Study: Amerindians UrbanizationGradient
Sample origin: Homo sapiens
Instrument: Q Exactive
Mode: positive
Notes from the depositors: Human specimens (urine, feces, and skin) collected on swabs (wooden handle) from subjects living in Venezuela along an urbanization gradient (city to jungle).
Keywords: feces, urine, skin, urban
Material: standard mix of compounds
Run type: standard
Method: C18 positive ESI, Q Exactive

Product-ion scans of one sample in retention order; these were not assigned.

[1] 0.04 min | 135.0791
picco 93.045: 100
picco 94.053: 81
picco 135.079: 67
picco 84.032: 12
picco 95.061: 3
picco 83.024: 3
picco 56.037: 2
picco 107.086: 2

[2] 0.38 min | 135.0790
picco 93.045: 100
picco 94.053: 87
picco 135.079: 65
picco 84.032: 10
picco 83.024: 3
picco 95.061: 3
picco 95.056: 2
picco 56.037: 2

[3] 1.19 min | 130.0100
picco 87.004: 100
picco 113.964: 32
picco 97.008: 26
picco 88.953: 15
picco 96.010: 11
picco 120.024: 7
picco 125.961: 6
picco 106.963: 5
picco 84.045: 4
picco 107.950: 4
picco 77.999: 4
picco 111.969: 3
picco 70.942: 3
picco 86.007: 3
picco 84.960: 3
picco 84.081: 3
picco 55.055: 3
picco 74.097: 3

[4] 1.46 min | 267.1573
picco 267.156: 100
picco 249.148: 12
picco 136.062: 12
picco 231.138: 10
picco 107.086: 8
picco 209.117: 8
picco 83.086: 8
picco 95.086: 8
picco 244.885: 8
picco 109.102: 7
picco 192.911: 7
picco 99.044: 7
picco 230.091: 6
picco 119.085: 6
picco 189.128: 6
picco 97.084: 6
picco 84.960: 6
picco 258.063: 5

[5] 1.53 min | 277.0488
picco 254.033: 100
picco 210.044: 84
picco 236.023: 57
picco 192.033: 33
picco 228.055: 15
picco 272.043: 9
picco 212.947: 4
picco 56.965: 4
picco 213.923: 3
picco 230.956: 3
picco 259.038: 2
picco 221.119: 2
picco 84.960: 2

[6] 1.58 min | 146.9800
picco 123.965: 100
picco 124.015: 47
picco 64.928: 14
picco 88.953: 13
picco 97.008: 12
picco 142.026: 9
picco 105.034: 8
picco 122.019: 8
picco 105.954: 8
picco 56.965: 7
picco 84.960: 6
picco 118.065: 5
picco 91.054: 5
picco 86.956: 5
picco 123.022: 4
picco 120.024: 4
picco 146.981: 4
picco 129.069: 4

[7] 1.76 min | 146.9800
picco 123.964: 100
picco 124.015: 46
picco 64.928: 14
picco 88.953: 10
picco 105.954: 8
picco 122.019: 8
picco 97.008: 7
picco 84.960: 7
picco 142.026: 6
picco 91.055: 5
picco 118.065: 5
picco 146.981: 4
picco 119.086: 4
picco 123.023: 4
picco 121.966: 4
picco 56.965: 3
picco 117.070: 3
picco 129.070: 3

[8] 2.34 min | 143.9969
picco 79.018: 100
picco 84.960: 69
picco 88.023: 56
picco 121.966: 25
picco 122.019: 23
picco 102.970: 18
picco 70.013: 13
picco 56.965: 12
picco 120.981: 9
picco 120.024: 4
picco 62.930: 4
picco 97.008: 3
picco 97.029: 3
picco 103.956: 2

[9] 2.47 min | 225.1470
picco 162.008: 100
picco 84.960: 49
picco 143.997: 36
picco 180.018: 12
picco 207.138: 11
picco 102.971: 11
picco 113.964: 9
picco 159.970: 7
picco 141.959: 4
picco 99.044: 4
picco 95.086: 4
picco 116.003: 4
picco 131.974: 4
picco 134.012: 4
picco 207.101: 4
picco 97.991: 4
picco 120.981: 3
picco 123.081: 3

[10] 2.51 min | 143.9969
picco 79.018: 100
picco 84.960: 58
picco 88.023: 57
picco 121.966: 22
picco 122.019: 21
picco 70.013: 13
picco 102.970: 13
picco 56.965: 11
picco 120.981: 7
picco 120.024: 4
picco 62.930: 3
picco 97.028: 3
picco 97.008: 2

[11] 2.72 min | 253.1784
picco 253.178: 100
picco 95.086: 11
picco 84.960: 10
picco 87.044: 9
picco 81.070: 7
picco 71.086: 7
picco 93.070: 6
picco 109.101: 6
picco 137.059: 6
picco 83.022: 6
picco 229.074: 6
picco 59.050: 6
picco 107.086: 6
picco 95.049: 5
picco 83.086: 5
picco 69.070: 5
picco 175.113: 4
picco 65.058: 4

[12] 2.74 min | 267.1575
picco 267.157: 100
picco 245.070: 11
picco 95.085: 7
picco 209.117: 6
picco 249.148: 6
picco 99.044: 6
picco 263.080: 5
picco 81.070: 5
picco 136.063: 5
picco 149.097: 5
picco 105.034: 4
picco 213.127: 4
picco 207.099: 4
picco 109.101: 3
picco 93.070: 3
picco 191.107: 3
picco 97.065: 3
picco 253.149: 3

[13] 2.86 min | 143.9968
picco 79.018: 100
picco 88.023: 57
picco 84.960: 29
picco 121.966: 17
picco 122.019: 14
picco 70.013: 14
picco 56.965: 10
picco 102.970: 7
picco 120.981: 3
picco 62.929: 3
picco 97.028: 2
picco 120.024: 2

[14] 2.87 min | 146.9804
picco 123.964: 100
picco 124.015: 37
picco 64.928: 17
picco 105.954: 8
picco 122.019: 6
picco 142.026: 5
picco 146.980: 4
picco 83.013: 4
picco 84.960: 4
picco 119.086: 3
picco 118.065: 3
picco 91.054: 3
picco 97.008: 3
picco 121.966: 3
picco 129.070: 3
picco 88.953: 2
picco 92.018: 2
picco 56.965: 2

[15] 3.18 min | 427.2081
picco 427.209: 100
picco 232.929: 62
picco 250.939: 35
picco 362.887: 9
picco 214.918: 8
picco 118.106: 7
picco 224.941: 6
picco 55.055: 4

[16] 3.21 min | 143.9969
picco 79.018: 100
picco 88.023: 58
picco 84.960: 30
picco 121.966: 21
picco 122.019: 15
picco 70.013: 14
picco 56.965: 11
picco 102.970: 7
picco 120.981: 4
picco 62.929: 3
picco 97.028: 2
picco 120.024: 2

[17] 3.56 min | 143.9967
picco 79.018: 100
picco 88.023: 54
picco 84.960: 17
picco 121.966: 15
picco 70.013: 15
picco 56.965: 11
picco 122.019: 10
picco 102.970: 4
picco 97.028: 2
picco 62.930: 2

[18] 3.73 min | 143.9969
picco 79.018: 100
picco 88.023: 52
picco 70.013: 15
picco 121.966: 14
picco 84.960: 13
picco 56.965: 10
picco 122.019: 9
picco 102.970: 3
picco 62.929: 2

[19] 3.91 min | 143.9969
picco 79.018: 100
picco 88.023: 51
picco 70.013: 16
picco 121.966: 14
picco 84.960: 11
picco 56.965: 11
picco 122.019: 8
picco 102.970: 3
picco 97.028: 2
picco 81.014: 2

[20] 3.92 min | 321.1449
picco 321.145: 100
picco 257.107: 14
picco 271.903: 3
picco 50.012: 3

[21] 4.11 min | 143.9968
picco 79.018: 100
picco 88.023: 53
picco 70.013: 16
picco 121.966: 13
picco 56.965: 10
picco 84.960: 9
picco 122.019: 7
picco 102.970: 2

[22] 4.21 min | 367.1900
picco 367.187: 100
picco 59.050: 16
picco 90.977: 7
picco 57.034: 5
picco 115.024: 4

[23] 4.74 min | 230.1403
picco 230.139: 100
picco 109.102: 15
picco 166.000: 12
picco 123.117: 11
picco 67.055: 9
picco 147.117: 9
picco 222.087: 9
picco 148.120: 8
picco 95.086: 8
picco 130.097: 7
picco 57.070: 7
picco 119.102: 7

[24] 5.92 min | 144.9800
picco 121.966: 100
picco 62.929: 17
picco 144.982: 10
picco 103.956: 9

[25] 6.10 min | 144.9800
picco 121.966: 100
picco 62.930: 16
picco 144.982: 10
picco 103.956: 9

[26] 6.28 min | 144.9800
picco 121.966: 100
picco 62.930: 17
picco 144.982: 10
picco 103.956: 10

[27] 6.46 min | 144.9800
picco 121.966: 100
picco 62.930: 16
picco 144.982: 10
picco 103.956: 9

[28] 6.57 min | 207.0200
picco 115.964: 100
picco 133.975: 33
picco 73.065: 19
picco 137.083: 17
picco 184.001: 16
picco 165.114: 16
picco 156.991: 9
picco 165.991: 8
picco 124.087: 8
picco 116.053: 7
picco 83.061: 4
picco 122.071: 4
picco 179.093: 4
picco 95.061: 4
picco 163.098: 3
picco 164.093: 3
picco 165.077: 3
picco 88.022: 2

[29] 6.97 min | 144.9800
picco 121.966: 100
picco 62.930: 17
picco 103.956: 12
picco 144.982: 6

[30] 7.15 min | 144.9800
picco 121.966: 100
picco 62.930: 17
picco 103.956: 13
picco 144.982: 6

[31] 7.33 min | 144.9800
picco 121.966: 100
picco 62.930: 17
picco 103.956: 12
picco 144.982: 7

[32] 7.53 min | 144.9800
picco 121.966: 100
picco 62.929: 16
picco 103.956: 13
picco 144.982: 6

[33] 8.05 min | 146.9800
picco 123.965: 100
picco 124.015: 42
picco 64.928: 14
picco 88.953: 10
picco 122.019: 9
picco 84.960: 9
picco 105.954: 9
picco 97.008: 8
picco 146.981: 7
picco 105.070: 6
picco 142.026: 5
picco 123.023: 5
picco 118.065: 5
picco 121.966: 4
picco 106.963: 4
picco 86.956: 3
picco 56.965: 3
picco 122.970: 3

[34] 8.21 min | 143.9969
picco 84.960: 100
picco 102.970: 26
picco 122.019: 19
picco 79.018: 15
picco 120.981: 12
picco 88.023: 10
picco 121.966: 7
picco 120.024: 4
picco 56.965: 4
picco 70.013: 2
picco 97.008: 2
